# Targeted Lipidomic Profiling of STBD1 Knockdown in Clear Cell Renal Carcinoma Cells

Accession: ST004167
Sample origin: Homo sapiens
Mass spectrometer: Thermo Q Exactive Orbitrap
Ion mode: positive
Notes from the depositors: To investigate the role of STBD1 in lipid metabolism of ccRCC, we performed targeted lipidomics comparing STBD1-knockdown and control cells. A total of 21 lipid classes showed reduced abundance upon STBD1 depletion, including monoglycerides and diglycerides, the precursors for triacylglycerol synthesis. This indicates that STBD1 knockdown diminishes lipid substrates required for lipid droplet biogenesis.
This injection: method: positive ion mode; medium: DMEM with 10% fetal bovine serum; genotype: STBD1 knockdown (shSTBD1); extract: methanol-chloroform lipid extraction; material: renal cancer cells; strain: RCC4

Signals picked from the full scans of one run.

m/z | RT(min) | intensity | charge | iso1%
216.9227 | 6.48 | 8.0e4 | - | -
235.2055 | 6.48 | 6.2e4 | - | -
702.5081 | 6.48 | 6.0e4 | 1 | 51
776.2328 | 6.48 | 5.7e4 | - | -
795.5169 | 6.48 | 5.5e4 | - | -
424.3630 | 6.48 | 5.5e4 | - | -
614.4839 | 6.48 | 5.1e4 | - | -
839.4813 | 6.48 | 4.9e4 | 1 | 69
814.5573 | 6.48 | 4.5e4 | - | -
283.1750 | 6.48 | 4.4e4 | - | -
209.1536 | 6.48 | 4.2e4 | - | -
527.4350 | 6.48 | 4.2e4 | - | -
829.5583 | 6.48 | 3.5e4 | - | -
262.1799 | 6.48 | 3.5e4 | - | -
234.2215 | 6.48 | 3.3e4 | - | -
488.8727 | 6.48 | 3.2e4 | - | -
685.2052 | 6.48 | 3.0e4 | - | -
253.1796 | 6.48 | 2.8e4 | - | -
327.2167 | 6.48 | 2.8e4 | - | -
395.9068 | 6.48 | 2.8e4 | - | -
341.2683 | 6.48 | 2.6e4 | - | -
483.4088 | 6.48 | 2.6e4 | - | -
519.3683 | 6.51 | 4.2e5 | 1 | 41
696.4837 | 6.51 | 1.3e5 | - | -
385.2938 | 6.51 | 1.1e5 | - | -
800.5803 | 6.51 | 8.2e4 | - | -
533.3478 | 6.51 | 7.9e4 | - | -
468.3898 | 6.51 | 7.5e4 | - | -
498.4879 | 6.51 | 7.3e4 | - | -
512.4161 | 6.51 | 7.0e4 | - | -
516.3320 | 6.51 | 4.8e4 | - | -
499.4916 | 6.51 | 4.3e4 | - | -
272.9696 | 6.51 | 3.8e4 | - | -
658.5092 | 6.51 | 3.4e4 | - | -
336.3257 | 6.51 | 3.3e4 | - | -
239.2003 | 6.51 | 3.3e4 | - | -
384.3344 | 6.51 | 3.1e4 | - | -
722.5089 | 6.51 | 3.0e4 | - | -
304.2999 | 6.51 | 2.9e4 | - | -
343.2111 | 6.51 | 2.8e4 | - | -
279.0933 | 6.51 | 2.7e4 | - | -
225.1115 | 6.51 | 2.6e4 | - | -
344.2275 | 6.51 | 2.6e4 | - | -
556.5301 | 6.54 | 6.9e5 | 1 | 34
632.4803 | 6.54 | 6.3e5 | 1 | 37
385.2735 | 6.54 | 5.2e5 | 1 | 29
838.5595 | 6.54 | 2.9e5 | 1 | 50
553.3422 | 6.54 | 1.3e5 | - | -
1400.7660 | 6.54 | 9.4e4 | 1 | 90
578.5117 | 6.54 | 8.2e4 | - | -
535.3548 | 6.54 | 7.4e4 | - | -
270.2142 | 6.54 | 7.1e4 | - | -
497.2790 | 6.54 | 6.6e4 | - | -
824.5794 | 6.54 | 6.2e4 | - | -
711.8766 | 6.54 | 5.7e4 | - | -
819.2882 | 6.54 | 5.3e4 | - | -
250.9875 | 6.54 | 5.0e4 | - | -
1373.8241 | 6.54 | 4.8e4 | - | -
933.4848 | 6.54 | 4.4e4 | - | -
410.3993 | 6.54 | 4.2e4 | - | -
298.2457 | 6.54 | 3.8e4 | - | -
221.1533 | 6.54 | 3.8e4 | - | -
237.2210 | 6.54 | 3.3e4 | - | -
536.5761 | 6.54 | 2.9e4 | - | -
312.2529 | 6.54 | 2.7e4 | - | -
356.2790 | 6.54 | 2.4e4 | - | -
1378.7845 | 6.56 | 3.9e5 | 1 | 87
618.4647 | 6.56 | 3.6e5 | 1 | 41
492.3239 | 6.56 | 2.9e5 | 1 | 33
843.5152 | 6.56 | 2.5e5 | 1 | 45
821.5331 | 6.56 | 2.2e5 | 1 | 52
865.4971 | 6.56 | 1.8e5 | 1 | 46
575.3971 | 6.56 | 1.1e5 | - | -
576.4188 | 6.56 | 1.0e5 | - | -
604.4498 | 6.56 | 8.1e4 | - | -
413.2664 | 6.56 | 7.6e4 | 1 | 39
1338.7911 | 6.56 | 7.4e4 | - | -
590.4341 | 6.56 | 7.1e4 | - | -
285.2423 | 6.56 | 6.3e4 | - | -
246.2426 | 6.56 | 3.8e4 | - | -
750.5056 | 6.59 | 2.6e4 | - | -
729.5283 | 6.62 | 4.5e4 | - | -
777.5074 | 6.62 | 3.8e4 | - | -
582.5460 | 6.64 | 5.7e4 | - | -
717.5543 | 6.64 | 3.5e4 | - | -
1153.7220 | 6.67 | 5.9e5 | 1 | 57
1175.7040 | 6.67 | 3.4e5 | 1 | 68
1197.6858 | 6.67 | 1.6e5 | 1 | 61
520.5094 | 6.67 | 1.3e5 | 1 | 37
700.5727 | 6.67 | 1.2e5 | 1 | 50
634.4827 | 6.67 | 1.0e5 | 1 | 41
682.5622 | 6.67 | 9.3e4 | 1 | 50
1135.7122 | 6.67 | 7.3e4 | 1 | 59
538.5201 | 6.67 | 4.0e4 | - | -
862.6258 | 6.67 | 3.6e4 | 1 | 48
1191.6681 | 6.67 | 3.3e4 | - | -
414.4306 | 6.67 | 3.3e4 | - | -
1265.6739 | 6.67 | 3.1e4 | 1 | 66
844.6106 | 6.67 | 2.4e4 | - | -
608.4657 | 6.70 | 1.1e5 | 1 | 34
750.5651 | 6.73 | 4.3e4 | - | -
538.5930 | 6.73 | 4.0e4 | 1 | 32
854.5704 | 6.73 | 3.2e4 | 1 | 62
803.5230 | 6.75 | 1.3e5 | 1 | 45
442.3545 | 6.78 | 1.9e5 | 1 | 28
785.5125 | 6.78 | 5.6e4 | 1 | 51
1022.6636 | 6.78 | 4.8e4 | 1 | 47
1044.6451 | 6.78 | 2.6e4 | - | -
878.5703 | 6.78 | 2.5e4 | 1 | 79
600.5572 | 6.81 | 1.2e5 | 1 | 41
429.3733 | 6.81 | 7.5e4 | - | -
622.5388 | 6.81 | 4.5e4 | - | -
623.5043 | 6.81 | 4.1e4 | - | -
449.3607 | 6.81 | 2.6e4 | - | -
697.5261 | 6.83 | 2.3e5 | 1 | 39
614.5029 | 6.83 | 6.0e4 | 1 | 55
311.2581 | 6.83 | 5.6e4 | - | -
765.5137 | 6.83 | 4.8e4 | - | -
736.4920 | 6.83 | 2.8e4 | 1 | 51
566.4187 | 6.86 | 9.2e4 | 1 | 34
1112.5955 | 6.86 | 8.5e4 | 1 | 81
834.5947 | 6.86 | 7.0e4 | 1 | 48
801.5996 | 6.86 | 5.1e4 | - | -
856.5764 | 6.86 | 4.5e4 | 1 | 43
1182.6743 | 6.86 | 3.0e4 | - | -
1196.6897 | 6.86 | 2.5e4 | - | -
541.5673 | 6.89 | 4.1e5 | 1 | 39
387.2894 | 6.89 | 6.9e4 | 1 | 27
366.3733 | 6.89 | 5.3e4 | - | -
776.5801 | 6.89 | 4.7e4 | - | -
340.3575 | 6.89 | 3.8e4 | - | -
778.5388 | 6.92 | 1.8e5 | 1 | 49
931.5319 | 6.92 | 3.5e4 | 1 | 53
823.5470 | 6.92 | 3.3e4 | - | -
578.5125 | 6.94 | 5.0e5 | 1 | 35
649.5198 | 6.94 | 7.4e4 | 1 | 55
926.5762 | 6.94 | 3.8e4 | - | -
909.5503 | 6.94 | 3.1e4 | - | -
1358.8180 | 6.97 | 1.2e5 | 1 | 72
1380.8003 | 6.97 | 7.9e4 | 1 | 67
304.2999 | 6.97 | 5.2e4 | - | -
497.5408 | 6.97 | 3.6e4 | - | -
368.3525 | 7.00 | 1.8e5 | 1 | 25
640.5158 | 7.00 | 1.0e5 | 1 | 39
750.5653 | 7.00 | 6.9e4 | 1 | 36
337.2736 | 7.00 | 6.4e4 | - | -
549.4884 | 7.00 | 5.4e4 | 1 | 43
758.4476 | 7.00 | 3.4e4 | - | -
836.4637 | 7.00 | 3.2e4 | - | -
466.1421 | 7.00 | 2.4e4 | - | -
700.4890 | 7.02 | 4.6e5 | 1 | 46
429.0891 | 7.02 | 1.6e5 | 1 | 28
567.5827 | 7.02 | 1.3e5 | 1 | 38
768.4765 | 7.02 | 1.2e5 | 1 | 37
716.4633 | 7.02 | 5.3e4 | 1 | 47
449.1150 | 7.02 | 2.6e4 | - | -
504.4390 | 7.05 | 6.7e5 | 1 | 46
723.5415 | 7.05 | 5.1e5 | 1 | 47
464.4466 | 7.05 | 3.9e5 | 1 | 47
804.5542 | 7.05 | 1.9e5 | 1 | 57
482.4571 | 7.05 | 1.6e5 | 1 | 39
854.5699 | 7.05 | 9.3e4 | 1 | 57
791.5289 | 7.05 | 9.1e4 | 1 | 36
1177.7192 | 7.05 | 7.5e4 | 1 | 63
860.6090 | 7.05 | 7.1e4 | 1 | 47
882.5920 | 7.05 | 5.8e4 | - | -
540.5354 | 7.05 | 5.1e4 | 1 | 42
766.5375 | 7.05 | 4.1e4 | - | -
826.5361 | 7.05 | 4.1e4 | 1 | 51
1199.7011 | 7.05 | 4.0e4 | - | -
739.5146 | 7.05 | 3.4e4 | 1 | 40
675.4237 | 7.05 | 3.4e4 | - | -
781.4993 | 7.05 | 2.9e4 | - | -
473.2648 | 7.05 | 2.8e4 | - | -
1155.7375 | 7.08 | 1.3e5 | 1 | 59
716.5228 | 7.08 | 2.4e4 | - | -
599.5039 | 7.10 | 1.9e5 | 1 | 41
876.5593 | 7.10 | 7.1e4 | 1 | 37
859.5332 | 7.10 | 6.6e4 | - | -
881.5152 | 7.10 | 6.2e4 | 1 | 55
903.4976 | 7.10 | 5.2e4 | - | -
684.4839 | 7.10 | 5.0e4 | - | -
582.5462 | 7.10 | 3.5e4 | - | -
795.5150 | 7.10 | 2.9e4 | - | -
667.4570 | 7.10 | 2.5e4 | - | -
575.5037 | 7.13 | 1.3e5 | 1 | 43
835.5332 | 7.13 | 3.6e4 | - | -
879.4982 | 7.13 | 2.6e4 | - | -
801.5986 | 7.16 | 8.5e4 | - | -
880.5854 | 7.16 | 4.8e4 | - | -
657.6503 | 7.18 | 1.1e5 | - | -
495.5251 | 7.18 | 1.0e5 | - | -
700.5169 | 7.18 | 9.8e4 | - | -
857.5156 | 7.18 | 3.9e4 | - | -
600.4686 | 7.18 | 3.7e4 | - | -
742.5382 | 7.18 | 3.2e4 | - | -
440.2169 | 7.18 | 2.9e4 | - | -
243.1226 | 7.18 | 2.9e4 | - | -
415.2223 | 7.18 | 2.9e4 | - | -
742.4785 | 7.18 | 2.8e4 | - | -
284.2946 | 7.18 | 2.8e4 | - | -
902.5752 | 7.21 | 4.2e5 | 1 | 50
885.5488 | 7.21 | 3.9e5 | 1 | 46
907.5311 | 7.21 | 3.5e5 | 1 | 51
726.5045 | 7.21 | 3.0e5 | 1 | 43
929.5131 | 7.21 | 2.9e5 | 1 | 58
512.5435 | 7.21 | 2.3e5 | - | -
874.5568 | 7.21 | 1.7e5 | 1 | 46
512.4726 | 7.21 | 1.4e5 | - | -
438.5035 | 7.21 | 1.0e5 | - | -
997.5000 | 7.21 | 8.7e4 | 1 | 34
794.4927 | 7.21 | 8.7e4 | - | -
792.5545 | 7.21 | 7.5e4 | 1 | 55
776.5203 | 7.21 | 6.1e4 | 1 | 50
987.4703 | 7.21 | 4.6e4 | - | -
265.1796 | 7.21 | 4.3e4 | - | -
665.5118 | 7.21 | 4.1e4 | - | -
283.2630 | 7.21 | 3.8e4 | - | -
773.5335 | 7.21 | 3.5e4 | - | -
923.4977 | 7.21 | 3.4e4 | - | -
239.2247 | 7.21 | 2.9e4 | - | -
343.2476 | 7.21 | 2.9e4 | - | -
420.8852 | 7.21 | 2.9e4 | - | -
388.2543 | 7.21 | 2.8e4 | - | -
754.5370 | 7.24 | 4.1e5 | 1 | 43
530.4550 | 7.24 | 1.2e5 | - | -
556.5114 | 7.24 | 8.7e4 | - | -
256.2633 | 7.24 | 7.9e4 | - | -
338.0926 | 7.24 | 7.6e4 | - | -
253.2159 | 7.24 | 7.0e4 | - | -
452.3947 | 7.24 | 6.9e4 | - | -
802.5977 | 7.24 | 6.7e4 | 1 | 65
425.1976 | 7.24 | 6.0e4 | - | -
438.1969 | 7.24 | 4.9e4 | - | -
659.5122 | 7.24 | 4.6e4 | - | -
325.2735 | 7.24 | 4.5e4 | - | -
490.4619 | 7.24 | 4.4e4 | - | -
911.5644 | 7.24 | 3.7e4 | - | -
285.2058 | 7.24 | 3.5e4 | - | -
363.2892 | 7.24 | 3.4e4 | - | -
684.2032 | 7.24 | 3.3e4 | - | -
215.1277 | 7.24 | 3.2e4 | - | -
206.1902 | 7.24 | 3.0e4 | - | -
229.1070 | 7.24 | 2.9e4 | - | -
265.0032 | 7.24 | 2.9e4 | - | -
202.1073 | 7.24 | 2.6e4 | - | -
399.3468 | 7.24 | 2.4e4 | - | -
698.4992 | 7.26 | 6.1e5 | 1 | 53
681.4725 | 7.26 | 3.4e5 | 1 | 46
703.4544 | 7.26 | 2.6e5 | 1 | 51
768.5779 | 7.26 | 2.5e5 | 1 | 45
547.3999 | 7.26 | 1.9e5 | - | -
782.5932 | 7.26 | 1.8e5 | 1 | 78
739.5260 | 7.26 | 1.4e5 | - | -
651.5348 | 7.26 | 1.3e5 | 1 | 47
738.5645 | 7.26 | 1.3e5 | 1 | 32
511.5041 | 7.26 | 1.3e5 | - | -
726.5314 | 7.26 | 1.2e5 | - | -
740.5461 | 7.26 | 1.2e5 | - | -
725.5100 | 7.26 | 9.6e4 | - | -
413.3259 | 7.26 | 6.9e4 | - | -
492.4779 | 7.26 | 5.5e4 | - | -
528.4985 | 7.26 | 4.9e4 | - | -
933.5467 | 7.26 | 3.9e4 | - | -
389.4928 | 7.26 | 3.5e4 | - | -
328.2561 | 7.26 | 3.4e4 | - | -
989.6840 | 7.26 | 3.2e4 | - | -
760.5476 | 7.26 | 2.9e4 | - | -
213.1120 | 7.26 | 2.8e4 | - | -
422.3030 | 7.26 | 2.7e4 | - | -
281.2109 | 7.26 | 2.7e4 | - | -
536.1660 | 7.26 | 2.6e4 | - | -
798.5667 | 7.26 | 2.6e4 | - | -
784.4621 | 7.26 | 2.4e4 | - | -
672.5413 | 7.29 | 2.7e5 | 1 | 46
830.5700 | 7.29 | 1.8e5 | 1 | 50
654.5303 | 7.29 | 1.4e5 | 1 | 43
699.5411 | 7.29 | 1.2e5 | 1 | 43
719.4290 | 7.29 | 1.2e5 | 1 | 57
762.5076 | 7.29 | 6.5e4 | - | -
263.2368 | 7.29 | 2.9e4 | - | -
677.5595 | 7.32 | 4.5e5 | 1 | 41
967.6744 | 7.32 | 2.7e4 | 2 | 102
738.5085 | 7.32 | 2.5e4 | - | -
858.4828 | 7.34 | 6.6e5 | 1 | 61
928.5599 | 7.34 | 2.2e5 | 1 | 72
942.5763 | 7.34 | 1.9e5 | 1 | 72
707.3828 | 7.34 | 1.4e5 | 1 | 59
899.5093 | 7.34 | 1.4e5 | 1 | 71
573.3097 | 7.34 | 1.3e5 | 1 | 45
863.4383 | 7.34 | 1.2e5 | 1 | 63
885.4938 | 7.34 | 8.5e4 | - | -
914.5448 | 7.34 | 7.3e4 | 1 | 74
886.5085 | 7.34 | 7.1e4 | 1 | 59
1138.7561 | 7.34 | 5.0e4 | - | -
1159.6851 | 7.34 | 4.5e4 | 1 | 99
841.4569 | 7.34 | 3.7e4 | - | -
1144.7151 | 7.34 | 3.6e4 | - | -
1143.7118 | 7.34 | 3.1e4 | - | -
613.6247 | 7.37 | 1.9e5 | 1 | 39
601.5197 | 7.37 | 1.2e5 | 1 | 44
883.5314 | 7.37 | 4.2e4 | - | -
878.5742 | 7.37 | 3.9e4 | - | -
861.5491 | 7.37 | 3.6e4 | - | -
872.4979 | 7.37 | 3.0e4 | - | -
464.5194 | 7.37 | 2.8e4 | - | -
905.5143 | 7.37 | 2.7e4 | - | -
538.5199 | 7.40 | 1.1e5 | 1 | 36
945.6608 | 7.40 | 2.8e4 | 2 | 91
731.5420 | 7.42 | 6.7e5 | - | -
662.4758 | 7.42 | 3.4e4 | 1 | 41
738.6474 | 7.42 | 2.5e4 | - | -
599.5045 | 7.45 | 2.8e4 | - | -
720.5390 | 7.48 | 3.9e5 | 1 | 50
496.5091 | 7.48 | 2.2e5 | 1 | 35
711.5415 | 7.48 | 1.8e5 | 1 | 44
698.5572 | 7.48 | 1.7e5 | 1 | 36
680.5462 | 7.48 | 9.4e4 | 1 | 39
856.5859 | 7.48 | 9.1e4 | 1 | 65
703.5750 | 7.48 | 8.5e4 | - | -
923.6468 | 7.48 | 4.1e4 | 2 | 82
733.5487 | 7.48 | 3.6e4 | - | -
482.5299 | 7.48 | 2.9e4 | - | -
712.4934 | 7.48 | 2.7e4 | - | -
725.5570 | 7.48 | 2.7e4 | - | -
769.5016 | 7.48 | 2.4e4 | - | -
625.5197 | 7.51 | 2.0e5 | 1 | 53
385.2735 | 7.51 | 6.5e4 | - | -
902.5767 | 7.51 | 6.1e4 | 1 | 52
907.5311 | 7.51 | 5.9e4 | - | -
840.5765 | 7.51 | 5.2e4 | 1 | 38
929.5147 | 7.51 | 4.3e4 | 1 | 59
851.2518 | 7.51 | 3.6e4 | - | -
809.6843 | 7.51 | 3.2e4 | - | -
368.3888 | 7.51 | 3.1e4 | - | -
768.5527 | 7.51 | 3.1e4 | - | -
823.5478 | 7.51 | 2.9e4 | 1 | 75
886.5529 | 7.51 | 2.9e4 | - | -
570.5478 | 7.53 | 6.3e5 | 1 | 40
852.5595 | 7.53 | 1.9e5 | 1 | 48
874.5416 | 7.53 | 1.2e5 | 1 | 54
847.6043 | 7.53 | 9.1e4 | 1 | 73
681.3644 | 7.53 | 7.2e4 | 1 | 48
569.5415 | 7.53 | 4.2e4 | - | -
768.4662 | 7.53 | 4.2e4 | 1 | 43
942.5280 | 7.53 | 4.0e4 | - | -
850.2519 | 7.53 | 3.9e4 | - | -
698.3906 | 7.53 | 3.5e4 | 1 | 63
536.5770 | 7.53 | 3.0e4 | - | -
650.5701 | 7.56 | 2.7e4 | - | -
453.1677 | 7.56 | 2.6e4 | - | -
563.5039 | 7.56 | 2.4e4 | - | -
628.5880 | 7.59 | 1.1e5 | 1 | 45
562.5677 | 7.59 | 5.7e4 | 1 | 44
782.4887 | 7.59 | 3.5e4 | - | -
692.5227 | 7.61 | 6.5e5 | 1 | 45
1340.9005 | 7.61 | 5.8e4 | 2 | 196
901.6342 | 7.61 | 4.1e4 | 2 | 83
894.6028 | 7.61 | 3.9e4 | - | -
342.3087 | 7.61 | 3.0e4 | - | -
802.5359 | 7.64 | 5.9e5 | 1 | 49
870.5232 | 7.64 | 1.2e5 | 1 | 65
818.5682 | 7.64 | 7.8e4 | 1 | 59
818.5096 | 7.64 | 6.6e4 | - | -
860.4942 | 7.64 | 3.3e4 | - | -
313.2735 | 7.67 | 3.8e5 | 1 | 18
771.5143 | 7.67 | 1.3e5 | 1 | 36
904.5898 | 7.67 | 1.0e5 | 1 | 59
749.5323 | 7.67 | 9.8e4 | 1 | 50
909.5460 | 7.67 | 9.2e4 | 1 | 72
766.5605 | 7.67 | 5.9e4 | - | -
931.5290 | 7.67 | 5.0e4 | - | -
688.4918 | 7.67 | 4.2e4 | - | -
367.3207 | 7.67 | 2.9e4 | - | -
627.5349 | 7.69 | 2.9e5 | 1 | 34
887.5643 | 7.69 | 9.9e4 | - | -
589.5191 | 7.69 | 7.5e4 | - | -
1215.7686 | 7.69 | 6.4e4 | 1 | 80
1406.8118 | 7.69 | 5.8e4 | 1 | 80
736.5845 | 7.69 | 5.3e4 | 1 | 43
1210.8153 | 7.69 | 4.4e4 | - | -
883.6046 | 7.69 | 4.1e4 | - | -
233.1898 | 7.69 | 3.6e4 | - | -
719.5708 | 7.69 | 3.6e4 | - | -
309.2056 | 7.69 | 3.2e4 | - | -
724.6317 | 7.69 | 3.0e4 | - | -
805.5422 | 7.69 | 2.9e4 | - | -
255.1586 | 7.69 | 2.6e4 | - | -
712.5144 | 7.72 | 4.0e5 | 1 | 52
703.4542 | 7.72 | 3.9e5 | 1 | 43
719.4283 | 7.72 | 2.6e5 | 1 | 43
696.5383 | 7.72 | 2.0e5 | 1 | 58
547.3993 | 7.72 | 1.9e5 | 1 | 46
793.4971 | 7.72 | 9.7e4 | - | -
724.5145 | 7.72 | 8.7e4 | - | -
1384.8320 | 7.72 | 8.1e4 | - | -
413.3258 | 7.72 | 7.0e4 | - | -
639.5351 | 7.72 | 6.5e4 | - | -
394.3528 | 7.72 | 4.5e4 | - | -
810.5280 | 7.72 | 4.2e4 | - | -
